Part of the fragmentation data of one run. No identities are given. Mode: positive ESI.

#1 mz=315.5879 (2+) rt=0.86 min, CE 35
INTENSE, above 50% of base peak: 136.062
MODERATE, 10-50%: 72.081, 84.081, 266.080, 348.072
FAINT, below 10%: 70.066, 97.029, 114.092, 137.066, 150.092, 168.103, 225.044, 232.084, 248.069, 283.106, 284.091

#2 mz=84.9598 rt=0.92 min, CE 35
INTENSE, above 50% of base peak: 50.732, 53.076, 61.837, 69.590, 72.913, 83.258

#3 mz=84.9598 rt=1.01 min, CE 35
INTENSE, above 50% of base peak: 51.085, 54.275, 72.839

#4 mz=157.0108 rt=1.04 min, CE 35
INTENSE, above 50% of base peak: 79.022
MODERATE, 10-50%: 63.998
FAINT, below 10%: 61.011

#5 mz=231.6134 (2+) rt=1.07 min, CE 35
INTENSE, above 50% of base peak: 82.066, 128.071
MODERATE, 10-50%: 173.093, 199.108, 262.141, 302.136
FAINT, below 10%: 55.054, 70.065, 83.061, 84.045, 84.081, 90.055, 129.074, 130.050, 153.103, 191.103, 193.098, 211.108, 227.104, 239.103, 244.130, 263.144

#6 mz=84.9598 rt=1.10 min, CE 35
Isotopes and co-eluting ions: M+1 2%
INTENSE, above 50% of base peak: 50.332, 51.268, 56.198, 66.525, 69.617

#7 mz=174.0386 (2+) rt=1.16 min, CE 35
INTENSE, above 50% of base peak: 174.039
MODERATE, 10-50%: 56.942, 100.076, 113.964
FAINT, below 10%: 50.199, 56.809, 57.070, 67.700, 82.312, 93.239, 94.521, 111.469, 140.664, 146.264, 149.809, 170.179, 180.533, 197.994, 238.510, 271.107, 313.796

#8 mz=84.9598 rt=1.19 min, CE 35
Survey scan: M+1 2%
INTENSE, above 50% of base peak: 54.152, 59.780, 68.565, 79.588

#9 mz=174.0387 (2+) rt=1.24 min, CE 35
INTENSE, above 50% of base peak: 113.964, 174.039
MODERATE, 10-50%: 51.779, 54.677, 56.942, 72.776, 72.937, 74.280, 88.527, 100.076, 100.924, 108.449, 109.907, 114.092, 153.886, 155.063, 206.679

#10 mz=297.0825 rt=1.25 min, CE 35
INTENSE, above 50% of base peak: 73.047, 267.000, 281.052, 283.031
MODERATE, 10-50%: 64.913, 76.930, 81.912, 85.086, 91.058, 91.061, 91.942, 200.800, 225.044, 265.021, 292.956

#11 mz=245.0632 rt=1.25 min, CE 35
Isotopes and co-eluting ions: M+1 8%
INTENSE, above 50% of base peak: 245.064
FAINT, below 10%: 156.071, 207.208, 240.097

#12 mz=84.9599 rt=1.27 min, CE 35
INTENSE, above 50% of base peak: 50.664, 53.227, 53.272, 56.163, 58.399, 62.040, 69.462, 77.987, 78.603

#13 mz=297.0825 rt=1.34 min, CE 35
INTENSE, above 50% of base peak: 73.047, 267.000, 281.052, 283.032
MODERATE, 10-50%: 91.058, 101.061, 175.884, 225.043, 227.023, 265.020
FAINT, below 10%: 53.905

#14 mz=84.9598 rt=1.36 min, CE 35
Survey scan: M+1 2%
INTENSE, above 50% of base peak: 54.873, 55.776, 67.054, 72.454, 74.397

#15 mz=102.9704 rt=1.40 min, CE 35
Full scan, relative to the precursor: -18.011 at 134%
INTENSE, above 50% of base peak: 56.965, 84.960
MODERATE, 10-50%: 53.303, 72.299, 77.929, 79.493

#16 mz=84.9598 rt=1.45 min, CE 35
INTENSE, above 50% of base peak: 53.878, 57.717, 63.693, 77.694

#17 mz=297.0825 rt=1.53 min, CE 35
INTENSE, above 50% of base peak: 73.047, 267.000, 281.052, 283.031
MODERATE, 10-50%: 91.058, 113.995, 181.882, 209.013, 225.044, 229.003, 265.021
FAINT, below 10%: 51.931, 61.011, 70.984, 78.884, 86.969, 126.138

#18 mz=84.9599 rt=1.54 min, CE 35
INTENSE, above 50% of base peak: 57.706, 58.948, 66.510, 68.196, 72.687

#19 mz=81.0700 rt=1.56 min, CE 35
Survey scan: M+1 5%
INTENSE, above 50% of base peak: 79.055, 81.070

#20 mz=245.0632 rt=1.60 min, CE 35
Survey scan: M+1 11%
INTENSE, above 50% of base peak: 245.064
MODERATE, 10-50%: 60.943, 84.045, 85.018

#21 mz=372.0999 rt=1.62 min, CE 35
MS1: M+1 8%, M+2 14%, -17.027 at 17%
INTENSE, above 50% of base peak: 73.047, 91.058, 286.011, 356.072
MODERATE, 10-50%: 74.047, 74.051, 92.057, 268.980, 269.979, 285.011
FAINT, below 10%: 61.011, 75.026, 92.061, 147.066, 167.056, 268.000, 284.031, 299.063, 300.064, 304.022, 314.271, 355.071

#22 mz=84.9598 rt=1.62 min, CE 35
INTENSE, above 50% of base peak: 51.785, 54.399, 56.820, 59.576, 66.898, 82.261

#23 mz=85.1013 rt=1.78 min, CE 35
INTENSE, above 50% of base peak: 81.548

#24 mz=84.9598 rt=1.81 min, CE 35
INTENSE, above 50% of base peak: 56.965

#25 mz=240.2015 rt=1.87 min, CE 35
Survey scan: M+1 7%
INTENSE, above 50% of base peak: 51.714, 57.741, 58.500, 61.274, 66.127, 128.547, 129.033, 136.893, 137.255, 146.402, 222.089

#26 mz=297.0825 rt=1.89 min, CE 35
INTENSE, above 50% of base peak: 73.047, 267.000, 281.052, 283.032
MODERATE, 10-50%: 61.011, 91.058, 161.923, 225.044, 263.311, 265.022, 292.323
FAINT, below 10%: 69.986, 93.070, 101.872, 139.006, 178.984

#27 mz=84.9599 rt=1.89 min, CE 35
INTENSE, above 50% of base peak: 53.488, 55.135, 64.377, 67.055, 82.939

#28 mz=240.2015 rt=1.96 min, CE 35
INTENSE, above 50% of base peak: 73.047, 95.962, 152.164, 201.995

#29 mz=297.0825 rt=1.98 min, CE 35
INTENSE, above 50% of base peak: 73.047, 267.000, 281.052, 283.031
MODERATE, 10-50%: 91.058, 100.104, 141.067, 161.097, 163.041, 225.044, 258.048, 265.020
FAINT, below 10%: 72.923, 97.039, 109.940, 209.813

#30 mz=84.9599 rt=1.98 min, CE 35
INTENSE, above 50% of base peak: 51.131, 55.551, 71.760, 80.367

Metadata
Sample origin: Vibrio cholerae
Acquired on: Thermo Fusion Orbitrap
Study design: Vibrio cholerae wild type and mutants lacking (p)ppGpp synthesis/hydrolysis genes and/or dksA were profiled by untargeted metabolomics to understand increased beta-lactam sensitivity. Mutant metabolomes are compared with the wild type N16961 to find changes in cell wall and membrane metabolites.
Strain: N16961 background
Method: rp pos
Material: bacterial cells
This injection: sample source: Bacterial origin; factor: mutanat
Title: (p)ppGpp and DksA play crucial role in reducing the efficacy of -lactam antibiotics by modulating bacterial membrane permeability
